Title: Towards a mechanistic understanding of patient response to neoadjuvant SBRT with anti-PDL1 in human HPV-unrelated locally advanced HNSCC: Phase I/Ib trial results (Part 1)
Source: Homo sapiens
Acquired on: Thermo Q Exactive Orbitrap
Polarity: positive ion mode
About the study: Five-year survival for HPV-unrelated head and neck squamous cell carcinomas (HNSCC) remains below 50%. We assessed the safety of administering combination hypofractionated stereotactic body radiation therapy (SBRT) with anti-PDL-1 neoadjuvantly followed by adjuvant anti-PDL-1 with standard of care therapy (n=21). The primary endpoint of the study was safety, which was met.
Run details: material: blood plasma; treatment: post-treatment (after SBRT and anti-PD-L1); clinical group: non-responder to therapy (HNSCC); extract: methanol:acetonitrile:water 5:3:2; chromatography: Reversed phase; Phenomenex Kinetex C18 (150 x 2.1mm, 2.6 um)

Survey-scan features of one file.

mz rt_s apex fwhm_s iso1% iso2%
388.901 33 1.4e5 1 - -
147.999 33 1.3e5 2 - -
106.024 33 1.2e5 2 - -
130.526 33 1.2e5 2 - -
143.004 33 1.2e5 2 - -
172.045 33 1.2e5 2 - -
249.945 33 1.2e5 1 - -
157.028 33 1.1e5 3 - -
144.992 33 1.0e5 2 - -
197.041 33 9.7e4 2 - -
169.529 33 8.7e4 2 - -
210.072 33 8.5e4 1 - -
229.938 33 8.5e4 1 - -
147.025 33 8.1e4 2 - -
275.988 33 7.8e4 1 - -
66.020 33 7.2e4 2 - -
159.017 34 2.0e5 2 - -
81.018 34 9.0e4 2 - -
184.030 34 7.7e4 2 - -
165.051 34 3.1e5 2 - -
105.004 34 2.9e5 3 - -
266.016 34 2.8e5 2 - -
310.953 34 2.6e5 2 - -
195.061 34 2.4e5 2 - -
286.026 34 2.3e5 2 - -
86.993 34 2.2e5 3 - -
267.013 34 2.1e5 2 - -
71.530 34 2.0e5 2 - -
260.977 34 1.9e5 2 - -
170.046 34 1.8e5 3 - -
218.984 34 1.7e5 2 - -
247.948 34 1.7e5 2 - -
177.024 34 1.7e5 2 - -
142.035 34 1.7e5 3 - -
177.051 34 1.6e5 2 - -
147.516 34 1.5e5 2 - -
268.015 34 1.5e5 2 - -
149.016 34 1.5e5 2 - -
180.996 34 1.5e5 2 - -
155.013 34 1.4e5 2 - -
278.987 34 1.4e5 2 - -
80.035 34 1.3e5 2 - -
97.534 34 1.1e5 3 - -
65.012 34 8.8e4 1 - -
161.029 34 8.1e4 2 - -
116.986 34 7.5e4 2 - -
142.052 34 3.2e5 3 - -
241.964 34 3.1e5 2 - -
198.940 34 2.7e5 3 - -
326.931 34 2.6e5 2 - -
238.000 34 2.5e5 2 - -
160.524 34 2.4e5 2 - -
396.885 34 2.3e5 2 - -
115.029 34 2.3e5 3 - -
74.034 34 2.2e5 2 - -
196.973 34 2.2e5 2 - -
114.559 34 2.2e5 3 - -
157.005 34 2.1e5 2 - -
140.002 34 2.0e5 3 - -
93.016 34 1.9e5 4 - -
84.038 34 1.9e5 3 - -
158.012 34 1.8e5 3 - -
394.918 34 1.7e5 1 - -
212.978 34 1.7e5 2 - -
72.029 34 1.7e5 2 - -
68.983 34 1.6e5 2 - -
156.014 34 1.6e5 2 - -
291.976 34 1.6e5 1 - -
214.984 34 1.6e5 3 - -
180.044 34 1.5e5 3 - -
437.911 34 1.4e5 1 - -
362.886 34 1.3e5 3 - -
259.937 34 1.3e5 2 - -
80.989 34 1.3e5 2 - -
101.053 34 1.2e5 2 - -
106.029 34 9.9e4 2 - -
143.011 34 9.3e4 2 - -
218.948 34 8.6e4 2 - -
236.959 34 8.5e4 1 - -
330.931 34 8.2e4 2 - -
464.873 35 3.1e5 2 - -
103.032 35 3.1e5 3 - -
91.525 35 2.3e5 3 - -
108.537 35 2.0e5 3 - -
318.937 35 1.7e5 1 - -
168.010 35 1.6e5 3 - -
109.042 35 1.5e5 3 - -
90.020 35 1.0e5 3 - -
190.002 35 9.6e4 2 - -
203.223 35 8.4e4 2 - -
134.012 35 8.1e4 2 - -
284.938 35 3.0e5 2 - -
264.960 35 3.0e5 2 - -
548.837 35 2.9e5 1 - -
70.515 35 2.9e5 3 - -
113.036 35 2.7e5 3 - -
532.860 35 2.6e5 1 - -
81.015 35 2.5e5 3 - -
300.915 35 2.4e5 2 - -
400.935 35 2.0e5 2 - -
412.862 35 2.0e5 1 - -
124.037 35 1.8e5 5 - -
177.996 35 1.7e5 3 - -
101.528 35 1.6e5 4 - -
600.846 35 1.6e5 1 - -
72.010 35 1.6e5 3 - -
111.537 35 1.4e5 3 - -
67.511 35 1.4e5 4 - -
113.529 35 1.0e5 3 - -
79.517 35 9.6e4 2 - -
674.851 35 2.7e5 1 - -
468.923 35 2.4e5 2 - -
810.825 35 2.3e5 1 - -
878.813 35 1.9e5 1 - -
88.526 35 1.9e5 4 - -
224.927 35 1.2e5 2 - -
304.895 36 3.2e5 3 - -
748.855 36 2.9e5 2 - -
301.141 36 2.8e5 4 - -
816.842 36 2.6e5 2 - -
742.838 36 2.5e5 2 - -
798.826 36 2.4e5 1 - -
261.961 36 2.1e5 2 - -
730.838 36 2.1e5 2 - -
884.830 36 2.0e5 2 - -
662.852 36 2.0e5 1 - -
115.087 36 1.7e5 4 - -
292.914 36 1.7e5 2 - -
110.072 36 1.7e5 4 - -
952.818 36 1.3e5 1 - -
372.883 36 1.3e5 2 - -
82.027 36 2.9e5 4 - -
268.961 36 2.3e5 4 - -
597.873 36 2.1e5 2 - -
263.056 36 2.0e5 4 - -
836.331 36 1.8e5 1 - -
700.356 36 1.7e5 1 - -
440.870 36 1.6e5 2 - -
904.317 36 1.6e5 1 - -
768.342 36 1.6e5 2 - -
135.053 36 1.6e5 4 - -
870.323 36 1.5e5 1 - -
809.821 36 1.3e5 2 - -
101.004 36 1.3e5 4 - -
508.858 36 1.3e5 2 - -
759.852 36 1.2e5 2 - -
202.990 36 1.1e5 5 - -
971.803 36 2.2e5 2 - -
678.901 36 2.1e5 2 - -
259.064 36 1.9e5 3 - -
338.965 36 1.6e5 3 - -
843.815 36 1.4e5 2 - -
599.001 36 1.3e5 1 - -
395.039 36 1.2e5 2 - -
877.808 36 1.1e5 2 - -
911.802 36 1.1e5 1 - -
167.068 36 9.8e4 3 - -
516.998 36 9.2e4 2 - -
139.048 36 7.4e4 2 - -
313.035 37 2.7e5 2 - -
690.881 37 1.9e5 1 - -
601.383 37 1.8e5 2 - -
463.026 37 1.7e5 2 - -
531.013 37 1.6e5 2 - -
793.845 37 1.6e5 1 - -
814.875 37 1.6e5 2 - -
724.874 37 1.4e5 1 - -
707.840 37 1.3e5 1 - -
245.048 37 1.3e5 2 - -
860.849 37 1.3e5 1 - -
381.023 37 9.5e4 2 - -
666.988 37 8.1e4 2 - -
644.832 37 7.6e4 2 - -
406.952 37 3.1e5 3 - -
542.927 37 3.0e5 3 - -
309.130 37 2.7e5 5 - -
575.105 37 2.7e5 3 44 -
610.914 37 2.6e5 3 - -
199.990 37 2.4e5 2 - -
608.868 37 2.4e5 1 - -
745.345 37 2.4e5 1 - -
189.134 37 2.3e5 2 - -
881.319 37 2.1e5 1 - -
677.357 37 2.0e5 1 - -
847.325 37 2.0e5 1 - -
195.099 37 2.0e5 4 - -
746.888 37 1.9e5 2 - -
197.101 37 1.8e5 1 - -
183.110 37 1.8e5 2 - -
214.056 37 1.8e5 2 - -
205.092 37 1.8e5 2 - -
758.869 37 1.7e5 1 - -
192.074 37 1.7e5 2 - -
501.086 37 1.6e5 3 - -
707.167 37 1.5e5 3 - -
649.123 37 1.5e5 3 - -
427.067 37 1.5e5 3 - -
175.144 37 1.4e5 2 - -
187.013 37 1.4e5 3 - -
336.015 37 1.4e5 3 - -
